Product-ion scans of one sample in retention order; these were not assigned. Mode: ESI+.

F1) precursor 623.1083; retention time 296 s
# MAIN PEAKS, 20-100%
623.1091	540.0731	478.0484	558.0865	394.0201
# OTHER PEAKS, 0-20%
456.0433	476.0535	416.0218	414.0269	331.9944	541.0759	289.9802	352.0042	269.9708

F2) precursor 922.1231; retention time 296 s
# MAIN PEAKS, 20-100%
922.1310
# OTHER PEAKS, 0-20%
790.0952	668.8942	787.7032	435.0113	845.6826	686.7966	692.9896	520.5643	830.6674	300.1788	625.7780	728.7891

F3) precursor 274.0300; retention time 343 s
# MAIN PEAKS, 20-100%
259.0063	240.9931	260.9880
# OTHER PEAKS, 0-20%
241.9981	222.9841	242.9813	210.9919	243.9774	204.9684	230.9577	260.0087	204.9892	258.9639	181.0747

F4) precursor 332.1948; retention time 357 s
# MAIN PEAKS, 20-100%
149.0769	105.0462
# OTHER PEAKS, 0-20%
150.0784	152.0914	259.1349	197.0385	223.8579	313.2271	305.9293	282.8964	271.8943

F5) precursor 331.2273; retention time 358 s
# MAIN PEAKS, 20-100%
149.0786
# OTHER PEAKS, 0-20%
150.0780	105.0429	277.9055	226.9379	303.1636	297.1580	304.2173	314.9602	130.9029	240.8715

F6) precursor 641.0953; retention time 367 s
# MAIN PEAKS, 20-100%
542.0843	525.8199	602.1199	247.1308	377.1565	598.0530

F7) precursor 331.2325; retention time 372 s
# MAIN PEAKS, 20-100%
149.0775
# OTHER PEAKS, 0-20%
150.0807	105.0509	291.9115	182.9979	313.2205	240.9953	298.9027	305.9475	230.9036	135.0950	315.9260

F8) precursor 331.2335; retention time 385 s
# MAIN PEAKS, 20-100%
149.0789	150.0825	105.0470
# OTHER PEAKS, 0-20%
251.8810	292.8948	260.9215	279.9030	151.0735	313.2418	266.9848

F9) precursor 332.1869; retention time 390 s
# MAIN PEAKS, 20-100%
149.0792	105.0486
# OTHER PEAKS, 0-20%
150.0824	252.9454	252.0275	205.9009	277.0168

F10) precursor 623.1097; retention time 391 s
# MAIN PEAKS, 20-100%
623.1085	540.0721	478.0488	558.0848	394.0193	476.0519
# OTHER PEAKS, 0-20%
456.0442	414.0269	541.0765	416.0225	331.9971	352.0044	289.9766	458.0410

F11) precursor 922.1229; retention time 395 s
# MAIN PEAKS, 20-100%
922.1234
# OTHER PEAKS, 0-20%
622.1147	179.8262	714.8418	646.8161

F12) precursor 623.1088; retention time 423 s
# MAIN PEAKS, 20-100%
623.1084	540.0726	478.0483	558.0844	394.0198
# OTHER PEAKS, 0-20%
476.0529	456.0443	414.0281	416.0246	331.9946	541.0776	352.0023	289.9780	290.9636

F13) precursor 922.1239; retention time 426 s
# MAIN PEAKS, 20-100%
922.1287
# OTHER PEAKS, 0-20%
622.1149	659.8542	820.7754	678.0479	791.7423	804.1686	794.6739

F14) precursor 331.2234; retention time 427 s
# MAIN PEAKS, 20-100%
149.0782	105.0462
# OTHER PEAKS, 0-20%
150.0821	105.0940	227.2299	300.9014	216.0188	276.8854	303.2202

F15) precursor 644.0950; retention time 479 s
# MAIN PEAKS, 20-100%
644.0945
# OTHER PEAKS, 0-20%
434.8221	512.6626	602.0950	515.8159	527.7614	641.0504

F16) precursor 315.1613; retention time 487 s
# MAIN PEAKS, 20-100%
149.0781
# OTHER PEAKS, 0-20%
105.0489	177.0109	259.1240	106.0390

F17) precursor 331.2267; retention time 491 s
# MAIN PEAKS, 20-100%
149.0767	105.0481
# OTHER PEAKS, 0-20%
150.0847	303.2166	296.9385	203.9614	313.0053	329.2341

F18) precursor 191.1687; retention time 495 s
# MAIN PEAKS, 20-100%
135.0606	105.0830	133.0815
# OTHER PEAKS, 0-20%
107.0650	106.0918	171.0151	173.0414	154.9951	121.0782	149.0775	103.1350	152.0413	162.0750	179.1562

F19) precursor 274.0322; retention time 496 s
# MAIN PEAKS, 20-100%
259.0061	260.9852	240.9936	242.9740
# OTHER PEAKS, 0-20%
222.9811	204.9665	260.0049	261.9870	224.9615	244.9726	241.9943	206.9472	243.9729	205.9718

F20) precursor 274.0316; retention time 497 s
# MAIN PEAKS, 20-100%
259.0069	240.9933	260.9871	242.9737	260.0083
# OTHER PEAKS, 0-20%
222.9799	224.9573	206.9468	241.9963	204.9683	243.9719	262.9810	257.0087	261.9867

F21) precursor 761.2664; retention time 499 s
# MAIN PEAKS, 20-100%
411.1059	597.1794	575.1923	598.1841
# OTHER PEAKS, 0-20%
412.1138	209.0627	413.1071	576.2001	433.0893	389.1249	601.1733	599.1789	761.2738	613.1478

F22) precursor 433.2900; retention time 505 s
# MAIN PEAKS, 20-100%
387.2393	388.2341	433.2923	222.1760	249.1921
# OTHER PEAKS, 0-20%
389.2309	136.1278	260.1238	390.2425	103.1357	183.1185	250.1621	164.1243	165.1108

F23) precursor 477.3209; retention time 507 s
# MAIN PEAKS, 20-100%
432.2582	477.3211	294.2045	433.2550
# OTHER PEAKS, 0-20%
414.2431	191.1318	386.2469	415.2485	295.2092	276.1931	434.2548	357.2876	312.2136	219.1285

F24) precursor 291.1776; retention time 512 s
# MAIN PEAKS, 20-100%
291.1756	249.2110
# OTHER PEAKS, 0-20%
278.1564	247.1972	266.0437	233.1855	135.0878	217.1010	232.9541	97.0778	213.0158	230.1303	98.0450	202.9780

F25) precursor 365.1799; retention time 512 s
# MAIN PEAKS, 20-100%
321.1603	251.1115	277.1288	233.0985	207.0785	163.0466	295.1415	181.0611	225.0893
# OTHER PEAKS, 0-20%
347.2095	145.0329	347.2716	189.0695	234.1057

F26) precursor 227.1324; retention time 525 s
# MAIN PEAKS, 20-100%
227.1321	205.1152	161.0846	207.0782	183.1021	189.0657	139.0703	181.0585
# OTHER PEAKS, 0-20%
135.0672	225.0906	174.0901	206.1199	212.9754	119.0143

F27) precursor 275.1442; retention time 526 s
# MAIN PEAKS, 20-100%
275.1433
# OTHER PEAKS, 0-20%
217.1312	218.1376

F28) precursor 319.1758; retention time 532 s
# MAIN PEAKS, 20-100%
319.1760	261.1630
# OTHER PEAKS, 0-20%
262.1671

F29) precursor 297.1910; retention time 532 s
# MAIN PEAKS, 20-100%
103.0522	133.1022
# OTHER PEAKS, 0-20%
103.0948	147.0815	201.9457	131.0880	104.0560	173.0113	285.9669	202.1211	188.1008	272.1840	121.0631	291.0034

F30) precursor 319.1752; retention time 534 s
# MAIN PEAKS, 20-100%
319.1755	261.1634
# OTHER PEAKS, 0-20%
262.1645	275.1479

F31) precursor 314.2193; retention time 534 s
# MAIN PEAKS, 20-100%
103.0514	251.1111	149.0770	133.1009	233.0959	293.1801	277.1337	271.1676	183.1017	175.1169	163.0499	207.0798	240.1426	103.0849

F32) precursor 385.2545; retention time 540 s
# MAIN PEAKS, 20-100%
103.0512	133.1011
# OTHER PEAKS, 0-20%
175.1198	177.1394	131.0897	104.0566	129.0733	147.0821	99.0566	160.0760	263.1947	160.9927	103.0760	191.1121

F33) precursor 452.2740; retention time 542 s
# MAIN PEAKS, 20-100%
393.2587	452.2750	394.2619
# OTHER PEAKS, 0-20%
395.2678

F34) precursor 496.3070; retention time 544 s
# MAIN PEAKS, 20-100%
496.3056	437.2902
# OTHER PEAKS, 0-20%
438.2946	439.2989

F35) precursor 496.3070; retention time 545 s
# MAIN PEAKS, 20-100%
496.3080	437.2891	438.2927
# OTHER PEAKS, 0-20%
439.2964	494.3272	393.2570

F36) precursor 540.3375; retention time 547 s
# MAIN PEAKS, 20-100%
540.3354	481.3249
# OTHER PEAKS, 0-20%
482.3229	483.3343	538.3678	437.2951	453.2515

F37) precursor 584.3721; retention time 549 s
# MAIN PEAKS, 20-100%
584.3704	525.3550
# OTHER PEAKS, 0-20%
526.3549	582.3991	527.3663	558.0952

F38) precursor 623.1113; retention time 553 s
# MAIN PEAKS, 20-100%
623.1077	540.0713	478.0454	558.0826	394.0178
# OTHER PEAKS, 0-20%
476.0527	456.0420	414.0242	331.9933	416.0221	352.0031	541.0720	289.9793	458.0379

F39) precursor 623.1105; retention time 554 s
# MAIN PEAKS, 20-100%
623.1101	540.0728	478.0491	558.0845	394.0180	456.0430	476.0538
# OTHER PEAKS, 0-20%
414.0266	331.9946	541.0740	416.0237	352.0017	458.0393	479.0484

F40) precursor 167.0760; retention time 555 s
# MAIN PEAKS, 20-100%
151.0407	133.0325	115.0132
# OTHER PEAKS, 0-20%
134.0466	149.0629	152.0494	116.9680	153.0472	125.1111	150.9797	107.1258	133.0867	138.0367	157.0200

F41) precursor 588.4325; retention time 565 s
# MAIN PEAKS, 20-100%
201.1361
# OTHER PEAKS, 0-20%
202.1433	183.1223	245.1683	289.2003	377.2608	333.2277	155.0912	558.0959	169.1041	184.1228	246.1707	272.1884	355.1105

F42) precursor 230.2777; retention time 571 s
# MAIN PEAKS, 20-100%
230.2756
# OTHER PEAKS, 0-20%
212.2615	213.2681	204.9700	194.0110	109.0803	141.0707	136.9923	131.9939	140.0688	185.1337	190.1161	191.0682	116.0151

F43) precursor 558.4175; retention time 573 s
# MAIN PEAKS, 20-100%
215.1542	259.1867
# OTHER PEAKS, 0-20%
303.2148	155.0898	216.1544	523.3742	125.1123	391.2793	347.2447	156.0946	304.2209	524.3932	141.0694	171.1240

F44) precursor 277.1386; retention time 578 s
# MAIN PEAKS, 20-100%
277.1367
# OTHER PEAKS, 0-20%
275.3121	155.1046	223.0865	129.1077	230.0727	233.1596	166.9654	257.2942	235.1417	275.1642	217.1596	109.0761	117.0837

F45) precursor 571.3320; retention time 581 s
# MAIN PEAKS, 20-100%
229.1704	228.2701	155.0895	273.2022
# OTHER PEAKS, 0-20%
317.2387	173.1008	230.1723	133.1017	229.2712	569.3815	537.3918	291.1250	159.0790	211.1592

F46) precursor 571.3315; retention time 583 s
# MAIN PEAKS, 20-100%
229.1716	155.0906	228.2740	159.0823	569.3798
# OTHER PEAKS, 0-20%
317.2344	361.2565	156.0904	211.1585	133.1028	273.2012	291.1234	131.0965	127.0918

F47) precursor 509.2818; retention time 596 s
# MAIN PEAKS, 20-100%
509.2824	451.2701
# OTHER PEAKS, 0-20%
452.2779	393.2571	173.1177	209.1461	135.0968	365.1940	453.2742	173.1496	131.1020	355.9590	109.0427	141.0755

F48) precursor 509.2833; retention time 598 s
# MAIN PEAKS, 20-100%
509.2805	451.2747
# OTHER PEAKS, 0-20%
215.1515	393.2578	452.2686	507.3353	259.1868	453.2660	239.1539	281.0696	161.0530	257.1680	143.1210	107.0584

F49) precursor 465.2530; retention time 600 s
# MAIN PEAKS, 20-100%
465.2505	407.2388
# OTHER PEAKS, 0-20%
408.2428	215.1545	349.2313	227.1887	389.2238	111.0593	462.3180	159.0885	350.2480	241.1101	238.1449	97.0380

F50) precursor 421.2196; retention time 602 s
# MAIN PEAKS, 20-100%
421.2194	363.2061
# OTHER PEAKS, 0-20%
364.2080	305.1953	306.1988	365.2135	375.2116	319.1730	215.1595	301.1632

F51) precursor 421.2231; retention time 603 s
# MAIN PEAKS, 20-100%
421.2208	363.2073
# OTHER PEAKS, 0-20%
364.2100	305.1962	319.1759	375.2108	301.1691	419.2607	240.2669

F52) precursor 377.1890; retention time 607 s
# MAIN PEAKS, 20-100%
377.1873	319.1758
# OTHER PEAKS, 0-20%
320.1791	261.1644	331.1772	321.1819	235.1656	149.0779

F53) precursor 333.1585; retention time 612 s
# MAIN PEAKS, 20-100%
333.1574	275.1436
# OTHER PEAKS, 0-20%
276.1462	149.0782	217.1269	225.0754	105.0458	277.1413	231.1144	119.0675

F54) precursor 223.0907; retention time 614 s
# MAIN PEAKS, 20-100%
209.0398	191.0218	207.0582	208.0584	169.0560	210.0403
# OTHER PEAKS, 0-20%
211.0340	167.0782	114.0707	119.1194	190.0437	192.0292	195.0267	139.0187

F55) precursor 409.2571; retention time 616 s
# MAIN PEAKS, 20-100%
241.2085	155.0871	319.1755
# OTHER PEAKS, 0-20%
173.1031	261.1650	407.2129	242.2140	321.1764	151.0686	107.0994	127.0899	229.1702	304.9850	133.9922

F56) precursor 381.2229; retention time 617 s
# MAIN PEAKS, 20-100%
192.1619	119.0627	323.1848
# OTHER PEAKS, 0-20%
121.1169	263.1591	321.2031	155.0882	125.0745	261.1765	379.2069	237.1746	379.2382	324.1928	193.1651

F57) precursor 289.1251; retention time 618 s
# MAIN PEAKS, 20-100%
289.1243	231.1133
# OTHER PEAKS, 0-20%
232.1151	249.2157	135.1014	231.0730	123.0986	189.1281	135.0545	227.2285	261.2242	163.1392	95.0954	287.1588

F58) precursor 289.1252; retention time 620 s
# MAIN PEAKS, 20-100%
289.1248	231.1124
# OTHER PEAKS, 0-20%
232.1088	249.2454	139.1334	217.1163	135.1338	149.0273	97.0387	113.0695	97.0767	242.2838	116.9899	190.1386

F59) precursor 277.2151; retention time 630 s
# MAIN PEAKS, 20-100%
235.1994	179.1274
# OTHER PEAKS, 0-20%
171.1578	236.2047	219.1641	180.1400	123.0567	159.1011	201.1507	165.1407	217.1303	193.1472	160.1134	191.1075

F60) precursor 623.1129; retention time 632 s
# MAIN PEAKS, 20-100%
623.1093	540.0742	478.0490	558.0844	476.0523
# OTHER PEAKS, 0-20%
394.0174	456.0476	331.9919	414.0297	416.0218	541.0757	291.9770	621.4950	352.0053

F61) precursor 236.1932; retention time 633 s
# MAIN PEAKS, 20-100%
208.1951	190.1832	236.1957	178.1451	134.1117	148.1287	149.1494	107.1009	121.1159	209.2003	136.1271
# OTHER PEAKS, 0-20%
173.1505	135.1208	191.1879

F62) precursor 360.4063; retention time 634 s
# MAIN PEAKS, 20-100%
360.4048	268.3326
# OTHER PEAKS, 0-20%
105.0477	176.0859	99.0583	155.0968	163.0888	165.0270	269.1244	314.0768	137.1098	322.2351	121.0097	151.1657

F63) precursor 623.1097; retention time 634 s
# MAIN PEAKS, 20-100%
623.1072	540.0731	478.0495	558.0855	476.0523	394.0193
# OTHER PEAKS, 0-20%
456.0464	416.0225	541.0750	414.0313	331.9945	291.9726	458.0417	289.9809

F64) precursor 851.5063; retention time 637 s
# MAIN PEAKS, 20-100%
437.2469
# OTHER PEAKS, 0-20%
438.2550	155.0914	439.2510	173.1045	213.1329	135.0950	229.0750

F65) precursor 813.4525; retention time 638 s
# MAIN PEAKS, 20-100%
813.4545	753.4256
# OTHER PEAKS, 0-20%
311.2351	693.3991	251.2104	754.4364	371.2616	633.3650	811.4777	312.2449	755.4240	573.3397	694.3834	437.2467

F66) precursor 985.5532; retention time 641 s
# MAIN PEAKS, 20-100%
925.5621	926.5634	363.2943	865.5299	303.2602	155.0970	983.6221	423.3280	927.5618	424.3261	483.3544
# OTHER PEAKS, 0-20%
364.2972	866.5360	685.4307

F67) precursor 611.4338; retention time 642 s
# MAIN PEAKS, 20-100%
317.2250	269.2551
# OTHER PEAKS, 0-20%
318.2287	609.4192	270.2599	199.2028	337.2954	197.1848	171.1604	315.2050	333.1850	608.4550	421.2939	549.3713

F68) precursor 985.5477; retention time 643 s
# MAIN PEAKS, 20-100%
925.5630	926.5632	865.5270	927.5648	155.0982	983.6116	866.5244
# OTHER PEAKS, 0-20%
423.3236	805.5109	205.1395	125.0832	156.0956	191.1212	483.3612

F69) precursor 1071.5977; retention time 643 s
# MAIN PEAKS, 20-100%
1011.6125	1012.6152	951.5723	509.3802	155.0944	1013.6265
# OTHER PEAKS, 0-20%
1069.6897	1067.6451	173.1132	199.1275	952.5782	510.3790	629.4431	389.3177

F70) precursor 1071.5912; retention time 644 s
# MAIN PEAKS, 20-100%
1011.6082	1012.6189	155.0958	1069.6494	510.3745	449.3431	951.5668
# OTHER PEAKS, 0-20%
173.1070	509.3700	891.5442	199.1306	1068.6354	99.0617	389.3056

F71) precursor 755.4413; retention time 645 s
# MAIN PEAKS, 20-100%
695.4452	753.4983	313.2672	635.4083	636.4178	696.4416	693.4559	283.3105	575.3745	694.4661	515.3438	455.3156	117.0865	573.3947

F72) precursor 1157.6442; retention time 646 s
# MAIN PEAKS, 20-100%
155.0958	1097.6589	1098.6641	173.1075	595.4235	1037.6350	535.3843	1155.7371	536.4024	205.1366	127.0945
# OTHER PEAKS, 0-20%
141.0801	187.1251	193.1302

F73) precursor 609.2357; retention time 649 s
# MAIN PEAKS, 20-100%
207.0986	237.1138	163.0658	429.1905	399.1739	193.0805	385.1533
# OTHER PEAKS, 0-20%
430.1905	149.0484	208.1015	591.2490	400.1758	341.1213	373.1523

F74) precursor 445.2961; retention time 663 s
# MAIN PEAKS, 20-100%
319.1948	387.3068
# OTHER PEAKS, 0-20%
320.1985	388.3112	301.1848	261.1780

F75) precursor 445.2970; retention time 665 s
# MAIN PEAKS, 20-100%
319.1959	387.3071
# OTHER PEAKS, 0-20%
320.1987	388.3154	261.1810	301.1792	321.2026	443.3721	389.3127	275.1643

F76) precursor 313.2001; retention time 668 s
# MAIN PEAKS, 20-100%
149.0868	105.0522	119.1064	221.2280	149.0611	255.2543	256.1912	211.2019	179.1458	135.1449	158.1326	117.0187	138.0878	272.1914

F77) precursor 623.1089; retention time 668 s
# MAIN PEAKS, 20-100%
540.1058	478.0793	558.1213	394.0462	456.0726	476.0820
# OTHER PEAKS, 0-20%
541.1127	332.0143	414.0538	352.0238	416.0513	621.4980	479.0730	458.0648

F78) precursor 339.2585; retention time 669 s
# MAIN PEAKS, 20-100%
165.0853	209.1555	161.1243	237.1550	221.1561	337.1665
# OTHER PEAKS, 0-20%
222.1593	153.0842	191.1460	210.1667	266.2348	166.0862	203.1420	111.0700

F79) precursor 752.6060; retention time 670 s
# MAIN PEAKS, 20-100%
233.2304	277.2679	133.1095	367.4199	177.1461	749.6148	749.5718	165.1190	147.1061	321.2952	735.6262	750.6016
# OTHER PEAKS, 0-20%
175.1313	221.1857

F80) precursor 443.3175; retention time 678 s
# MAIN PEAKS, 20-100%
441.3672
# OTHER PEAKS, 0-20%
271.1565	133.1105	315.2414	147.1128	233.2316	121.0889	277.2658	173.1663	227.2416	165.1204	327.2088	135.1068	167.0841

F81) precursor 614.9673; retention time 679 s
# MAIN PEAKS, 20-100%
247.2513	291.2856	177.1431	133.1097	613.4604	407.2761	451.3127	221.1816	121.0881	495.3524	147.1066	225.2242	210.1583
# OTHER PEAKS, 0-20%
269.2585

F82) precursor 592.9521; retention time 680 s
# MAIN PEAKS, 20-100%
247.2528	133.1107	177.1435	291.2858	163.1057	407.2792	165.1211	451.3147	590.4666	221.1804	297.2965	149.0873	121.0867	495.3496

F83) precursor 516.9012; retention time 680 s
# MAIN PEAKS, 20-100%
227.2439
# OTHER PEAKS, 0-20%
228.2442	133.1094	514.4347	177.1427	515.3734	490.3863

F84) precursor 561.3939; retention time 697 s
# MAIN PEAKS, 20-100%
503.4133	504.4183	407.2658
# OTHER PEAKS, 0-20%
559.4863	199.2053	200.2101	559.6243	559.4164	389.2490	325.3353	505.4257	408.2741	310.3686	517.3889

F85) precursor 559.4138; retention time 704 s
# MAIN PEAKS, 20-100%
557.4458	227.2336	228.2363	199.1981
# OTHER PEAKS, 0-20%
457.3416	315.1846	471.3592	503.3844	443.3273	197.1075	317.2224	497.4238	485.3759	357.2418

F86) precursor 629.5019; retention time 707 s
# MAIN PEAKS, 20-100%
227.2364	627.5053	309.3239	255.2694	228.2384	299.1093
# OTHER PEAKS, 0-20%
310.3281	355.1237	627.4286	627.5781	357.1223	308.3164	319.1909	241.2550

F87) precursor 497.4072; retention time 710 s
# MAIN PEAKS, 20-100%
227.2353
# OTHER PEAKS, 0-20%
228.2397	495.4078	241.2549	309.3243	199.2011

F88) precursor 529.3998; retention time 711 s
# MAIN PEAKS, 20-100%
227.2355	527.4016	501.3830	228.2401
# OTHER PEAKS, 0-20%
319.1865	329.2065	255.2699	502.3888	323.1718	443.3661	526.4318	229.2427

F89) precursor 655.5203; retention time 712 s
# MAIN PEAKS, 20-100%
255.2722	227.2366	339.2677	215.1619
# OTHER PEAKS, 0-20%
339.3804	228.2379	256.2763	340.2734	133.1081	653.5995	340.3816	216.1652	259.1971	311.3409

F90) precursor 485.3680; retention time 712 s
# MAIN PEAKS, 20-100%
457.3490	227.2365	275.1554	483.3701	285.1748	228.2396	483.3973
# OTHER PEAKS, 0-20%
458.3553	399.3329

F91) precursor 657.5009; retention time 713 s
# MAIN PEAKS, 20-100%
255.2725
# OTHER PEAKS, 0-20%
227.2368	256.2750	228.2405	133.1055	103.0545	257.2805	177.1399	655.5452	407.2543	357.3219	401.3559	311.3407	641.5870

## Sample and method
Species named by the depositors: Colostethus panamansis
Mass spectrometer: maXis
Setting: ventral skin
Medium: R2A broth
Extract: ethyl acetate
Title: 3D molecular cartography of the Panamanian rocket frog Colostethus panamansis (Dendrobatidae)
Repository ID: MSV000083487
